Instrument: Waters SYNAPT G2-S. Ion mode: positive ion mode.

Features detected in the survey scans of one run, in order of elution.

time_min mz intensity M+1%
13.77 198.939 3.6e2 -
13.79 235.167 4.0e2 -
13.80 101.008 3.2e2 -
13.83 173.078 3.1e2 -
13.84 110.009 3.2e2 -
13.85 149.023 6.6e2 -
13.87 379.192 3.2e2 -
13.87 163.039 6.3e2 -
13.87 169.133 5.3e2 -
13.87 198.938 3.2e2 -
13.95 379.190 3.2e2 -
13.97 163.039 6.3e2 17
13.98 357.210 7.1e2 28
13.98 169.133 5.5e2 -
13.99 217.105 3.4e2 -
13.99 161.096 3.3e2 -
13.99 279.091 6.2e2 -
14.00 379.190 4.0e2 -
14.01 101.009 3.5e2 -
14.02 235.168 4.2e2 -
14.02 194.118 3.8e2 -
14.02 198.941 3.4e2 -
14.09 163.039 7.0e2 -
14.09 68.982 3.5e2 -
14.09 279.094 3.2e2 -
14.10 149.024 6.7e2 -
14.13 401.232 4.6e2 -
14.14 357.211 7.6e2 -
14.14 279.094 4.6e2 -
14.14 101.009 4.4e2 -
14.18 235.169 3.6e2 -
14.18 198.941 3.5e2 -
14.20 379.193 3.7e2 -
14.21 279.092 3.6e2 -
14.22 327.198 4.2e2 -
14.22 194.117 3.8e2 -
14.23 423.216 3.2e2 -
14.26 357.209 6.2e2 -
14.27 235.170 4.7e2 -
14.28 418.263 3.3e2 -
